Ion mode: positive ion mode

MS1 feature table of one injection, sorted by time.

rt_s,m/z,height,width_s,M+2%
378,505.276,2.6e3,3,-
378,987.568,5.2e3,2,-
378,685.390,3.9e3,4,-
378,648.271,2.8e3,5,-
378,540.314,2.6e3,4,-
378,647.436,5.8e3,4,-
378,665.258,5.2e3,5,-
378,557.288,5.0e3,4,-
378,566.303,3.9e3,3,-
378,486.301,3.5e3,3,-
378,296.621,3.1e3,5,-
378,681.233,2.9e3,4,-
378,326.112,2.6e3,4,-
378,298.144,2.3e3,5,-
379,280.170,1.6e4,4,-
379,184.072,1.5e4,4,-
379,765.979,1.3e4,2,-
379,498.091,9.6e3,2,-
379,450.354,9.0e3,3,-
379,602.273,8.5e3,4,-
379,599.439,8.4e3,2,-
379,797.476,7.6e3,3,-
379,318.118,7.5e3,4,13
379,534.789,6.8e3,3,-
379,565.783,6.7e3,3,-
379,805.466,6.7e3,3,-
379,754.988,5.7e3,2,-
379,619.263,5.5e3,4,-
379,595.260,5.4e3,4,-
379,525.297,5.3e3,3,-
379,664.244,4.7e3,4,-
379,570.266,4.3e3,5,-
379,482.737,4.2e3,3,-
379,997.674,4.0e3,2,-
379,543.272,3.6e3,3,-
379,788.981,3.5e3,2,-
379,304.610,3.5e3,4,-
379,515.546,3.4e3,2,-
379,517.312,3.3e3,3,-
379,291.617,3.0e3,3,-
379,327.121,2.6e3,5,-
379,564.770,2.5e3,3,-
379,552.263,2.4e3,3,-
379,148.531,2.3e3,4,-
379,524.297,1.2e4,3,-
379,356.526,1.1e4,3,-
379,289.177,1.1e4,3,-
379,557.797,1.0e4,3,-
379,586.305,8.4e3,4,-
379,177.957,7.9e3,4,-
379,259.658,7.8e3,3,-
379,267.943,5.8e3,2,-
379,258.643,5.8e3,3,-
379,374.188,5.7e3,4,-
379,277.669,5.5e3,2,-
379,475.216,5.3e3,3,-
379,297.147,5.2e3,4,-
379,641.366,5.1e3,4,-
379,502.008,4.5e3,2,-
379,302.635,4.0e3,5,-
379,522.797,3.6e3,3,-
379,351.200,3.5e3,3,-
379,319.609,3.1e3,4,-
379,311.620,3.0e3,4,-
379,648.453,2.8e3,5,-
379,296.056,2.3e3,3,-
379,485.776,2.2e3,3,-
379,269.643,8.9e3,3,-
379,318.617,8.6e3,4,-
379,603.409,8.1e3,4,-
379,620.690,6.1e3,3,-
379,618.248,5.9e3,4,-
379,342.333,3.6e3,3,-
379,290.176,2.8e3,4,-
379,321.181,2.4e3,4,-
379,682.250,2.3e3,5,-
379,317.610,2.2e3,5,-
380,366.336,1.2e4,3,-
380,240.099,3.2e3,4,-
380,493.792,2.2e3,5,-
380,336.220,2.4e3,2,-
380,782.570,2.4e3,3,-
380,559.382,1.2e4,4,-
380,528.320,8.2e3,3,-
381,576.655,1.1e4,3,-
381,528.315,7.7e3,3,-
381,604.436,4.2e3,4,-
381,365.134,9.4e3,5,-
381,606.309,5.2e3,3,-
381,532.618,9.8e3,3,-
381,553.312,7.8e3,4,-
381,560.410,6.4e3,3,-
381,299.164,3.7e3,3,-
381,322.632,2.9e3,4,-
381,233.190,2.6e3,7,-
382,516.383,8.8e3,4,-
382,488.583,5.0e3,3,-
382,437.201,7.5e3,4,-
382,337.272,2.3e3,6,-
382,472.359,1.3e4,4,6
382,509.287,7.0e3,4,-
382,315.180,4.1e3,4,-
382,229.139,2.8e3,4,-
382,491.245,2.6e3,8,-
382,121.064,2.2e3,5,-
383,428.334,1.1e4,5,-
383,465.260,5.9e3,5,-
383,169.043,3.2e3,8,-
383,255.144,2.4e3,3,-
383,400.702,6.1e3,2,-
383,384.298,5.2e3,3,-
383,356.279,4.9e3,5,-
383,405.462,4.8e3,3,-
383,282.903,3.6e3,3,-
383,227.127,2.8e3,6,-
383,435.808,2.6e3,3,-
383,732.551,2.4e3,72,-
383,257.975,2.3e3,6,-
383,257.979,2.7e3,3,-
383,341.270,2.6e3,2,-
384,317.208,1.5e4,4,-
384,184.002,7.8e3,6,-
384,377.208,3.9e3,4,-
384,231.907,3.8e3,7,-
384,270.316,2.3e3,4,-
384,255.945,1.1e4,7,-
384,627.534,2.8e3,9,-
384,530.322,2.6e3,3,-
385,125.087,3.5e3,8,-
385,129.981,2.8e3,6,-
386,316.231,5.4e3,4,-
386,278.607,5.2e3,3,-
386,581.252,4.8e3,3,-
386,586.239,4.5e3,3,-
386,587.160,3.6e3,3,-
386,648.211,3.0e3,3,-
386,287.609,2.9e3,3,-
386,341.303,2.7e3,12,-
386,548.282,2.6e3,3,-
386,229.142,2.5e3,2,-
386,603.231,2.4e3,3,-
386,571.185,2.3e3,3,-
386,310.610,2.3e3,4,-
386,536.228,7.2e3,3,-
386,301.608,6.8e3,3,-
386,308.294,6.5e3,3,-
386,457.203,6.4e3,2,-
386,278.604,5.4e3,3,-
386,564.260,3.6e3,3,-
386,258.130,3.6e3,8,-
386,538.222,2.9e3,3,-
386,780.551,2.4e3,7,-
386,565.269,2.2e3,3,-
387,480.705,1.3e4,2,-
387,498.229,1.0e4,4,-
387,251.642,8.9e3,4,-
387,459.245,8.7e3,3,-
387,470.383,8.0e3,3,-
387,268.636,4.4e3,3,-
387,808.581,2.9e3,7,-
387,419.251,2.6e3,4,-
387,998.560,2.5e3,2,-
387,504.211,2.2e3,3,-
387,725.556,6.6e3,6,-
387,539.276,5.0e3,2,-
387,512.316,3.5e3,3,-
387,475.413,3.2e3,3,-
388,478.277,1.6e4,3,-
388,644.261,4.7e3,4,-
388,645.278,3.4e3,3,-
388,783.568,2.2e3,6,-
388,623.296,1.2e4,5,-
388,528.363,1.1e4,3,-
388,590.328,6.9e3,4,20
388,314.642,6.5e3,5,-
388,955.541,5.9e3,3,-
388,497.249,5.4e3,3,-
388,239.633,4.9e3,2,-
388,524.007,3.7e3,2,-
388,510.287,3.7e3,3,-
388,273.667,3.6e3,4,-
388,612.320,3.3e3,4,-
388,290.639,2.7e3,4,-
388,289.658,1.0e4,3,-
388,997.576,5.9e3,3,21
388,491.309,5.2e3,3,-
388,518.773,3.9e3,3,-
388,331.620,3.9e3,4,-
388,331.126,3.6e3,5,-
388,628.288,3.1e3,3,-
388,451.211,2.9e3,4,-
388,533.841,2.5e3,3,-
388,240.099,2.3e3,3,-
389,456.216,1.1e4,4,-
389,457.271,1.0e4,3,-
389,420.287,6.2e3,4,-
389,417.234,5.9e3,4,-
389,184.073,5.5e3,2,-
389,913.536,4.0e3,3,-
389,364.261,3.1e3,4,-
389,282.652,3.1e3,3,-
389,230.638,2.8e3,4,-
389,508.285,2.7e3,3,-
389,438.790,2.6e3,2,-
389,426.731,1.2e4,2,-
389,474.230,6.9e3,4,-
389,257.598,6.0e3,2,-
389,177.957,4.8e3,6,-
389,552.318,3.5e3,3,-
389,479.300,3.5e3,2,-
389,496.213,2.3e3,4,-
389,506.278,7.8e3,3,-
389,539.237,5.9e3,3,-
389,566.313,4.3e3,4,-
389,247.630,3.9e3,4,-
389,562.242,3.7e3,5,-
390,448.339,1.5e4,4,-
390,389.266,4.2e3,4,-
390,503.328,6.3e3,2,-
390,530.322,8.6e3,3,-
390,564.296,5.6e3,3,-
391,332.334,1.2e4,2,-
391,280.100,7.8e3,2,-
391,101.949,7.3e3,2,-
391,151.035,5.8e3,11,-
391,316.065,4.9e3,2,-
391,100.112,3.9e3,1,-
391,594.351,3.8e3,3,-
391,363.319,3.7e3,4,-
391,548.370,2.8e3,3,-
391,621.294,2.5e3,6,-
392,305.664,3.9e3,3,-
392,217.107,3.9e3,5,-
392,637.265,3.0e3,5,-
392,582.368,2.4e3,9,-
393,300.991,6.9e3,5,19
393,169.046,3.2e3,41,-
393,289.661,3.0e3,3,-
393,301.140,7.0e3,5,-
393,406.269,8.1e3,5,-
393,399.175,5.8e3,4,-
393,508.301,4.3e3,3,-
393,259.153,2.7e3,3,-
393,367.284,2.7e3,3,-
393,412.092,6.5e3,3,-
393,414.354,5.2e3,3,-
394,255.945,1.0e4,31,-
394,413.087,4.0e3,4,-
394,371.099,3.3e3,3,25
394,229.139,3.0e3,5,-
394,355.071,2.8e3,3,-
394,398.361,6.9e3,3,-
394,282.903,3.4e3,7,-
394,510.354,1.4e4,6,-
394,217.104,4.4e3,4,-
395,239.969,6.9e3,2,-
395,257.979,2.4e3,5,-
395,342.336,1.1e4,3,-
396,282.907,3.5e3,4,-
396,273.914,2.8e3,5,-
396,184.003,7.5e3,32,-
396,413.273,2.7e3,2,-
396,239.966,7.1e3,8,-
396,326.378,5.1e3,3,-
396,217.107,4.1e3,2,-
396,169.048,3.3e3,5,-
396,824.532,3.2e3,4,-
396,293.611,2.3e3,2,-
397,292.300,3.2e3,4,-
397,565.256,2.4e3,4,-
397,129.979,2.3e3,34,-
397,165.046,2.2e3,43,-
397,459.218,1.5e4,4,-
397,502.262,1.5e4,4,-
397,464.531,9.6e3,3,-
397,252.136,4.3e3,4,-
397,482.236,3.7e3,4,-
398,273.667,1.3e4,4,-
398,530.359,6.7e3,3,-
398,272.659,3.3e3,4,-
398,592.328,3.1e3,4,-
398,270.609,2.9e3,4,-
398,506.358,1.4e4,4,-
398,293.663,9.4e3,3,-
398,780.509,5.6e3,4,-
398,570.353,5.6e3,3,-
398,632.325,2.3e3,3,-
399,440.411,8.6e3,3,-
399,253.633,3.4e3,3,-
399,490.286,3.2e3,3,-
400,239.969,6.7e3,7,-
400,736.485,6.6e3,4,-
400,341.265,3.0e3,9,-
400,125.083,3.8e3,2,-
400,297.239,3.7e3,6,-
400,413.271,2.6e3,5,-
401,369.350,1.6e4,76,-
401,272.933,5.2e3,11,-
401,594.307,4.3e3,3,-
401,309.278,3.9e3,3,-
401,275.155,3.9e3,3,-
401,168.023,2.5e3,14,-
401,316.630,2.3e3,3,-
401,274.656,1.3e4,4,-
401,766.528,3.8e3,4,-
401,256.954,2.7e3,21,-
401,124.957,2.2e3,35,-
401,283.661,2.8e3,3,-
402,692.457,6.4e3,4,-
402,267.250,3.3e3,3,-
402,169.048,3.1e3,2,-
402,172.111,2.3e3,3,-
402,151.096,8.1e3,3,-
402,343.224,7.8e3,4,-
402,722.503,6.4e3,4,17
402,394.351,5.2e3,4,-
402,389.220,3.6e3,4,-
402,366.320,3.1e3,3,-
403,345.194,2.9e3,4,-
403,466.324,6.3e3,6,-
404,251.636,9.4e3,3,-
404,678.476,8.4e3,4,-
404,228.233,7.7e3,3,-
404,251.632,8.9e3,3,-
404,609.337,3.1e3,2,-
404,648.432,5.7e3,4,-
404,542.442,1.1e4,3,6
405,452.314,1.5e4,4,-
405,634.449,1.0e4,5,-
405,282.907,3.3e3,5,-
405,413.263,3.0e3,2,-
405,426.357,4.8e3,4,-
406,590.426,1.2e4,4,7
406,604.405,4.6e3,4,-
406,595.379,2.4e3,5,-
407,494.318,6.7e3,21,-
407,551.353,2.9e3,3,-
407,546.398,1.0e4,5,-
407,677.338,5.2e3,3,18
407,551.358,2.8e3,5,-
408,273.914,3.3e3,7,-
408,398.761,2.4e3,23,-
408,490.329,1.2e4,3,-
408,536.369,9.5e3,4,-
408,560.382,4.2e3,4,-
408,507.332,4.1e3,3,-
409,502.374,6.9e3,5,-
409,458.344,4.0e3,5,-
409,463.301,4.8e3,4,-
410,357.137,2.3e3,22,-
410,419.274,6.0e3,6,-
410,165.988,5.7e3,43,-
410,231.907,2.9e3,11,-
410,375.249,6.5e3,5,-
410,115.963,4.8e3,150,-
410,454.323,3.4e3,4,-
410,261.130,3.4e3,20,-
410,400.273,2.4e3,3,-
410,472.397,3.9e3,2,-
410,218.151,2.8e3,23,-
411,474.295,5.3e3,3,-
411,245.635,5.0e3,4,-
411,229.142,3.5e3,5,-
411,490.260,3.4e3,3,-
411,360.361,1.0e4,3,-
411,516.354,3.7e3,5,19
411,273.914,3.2e3,2,-
411,238.943,2.4e3,8,-
412,496.377,5.0e3,4,-
412,574.388,2.6e3,3,-
413,520.273,3.3e3,4,-
413,504.304,6.8e3,3,-
413,260.641,5.7e3,3,-
413,330.244,2.6e3,5,-
413,369.128,2.4e3,4,-
413,505.223,2.2e3,10,-
414,339.295,2.5e3,3,-
414,369.122,2.2e3,3,-
414,282.903,3.2e3,2,-
414,359.241,2.2e3,40,-
414,281.662,1.3e4,4,-
414,608.322,5.0e3,3,-
415,231.910,2.6e3,3,-
415,273.917,3.1e3,3,-
415,166.103,2.2e3,11,-
415,476.371,3.9e3,3,-
416,272.933,4.1e3,4,-
416,282.907,3.1e3,2,-
416,239.969,5.7e3,2,-
416,217.104,5.4e3,6,-
416,273.914,3.6e3,5,-
416,217.107,5.4e3,7,-
416,266.935,2.6e3,32,-
417,733.546,2.7e3,3,-
417,239.966,5.4e3,4,-
417,229.139,3.5e3,5,-
417,412.777,3.0e3,32,-
417,238.943,2.3e3,9,-
418,311.295,2.9e3,3,-
418,309.204,8.7e3,4,-
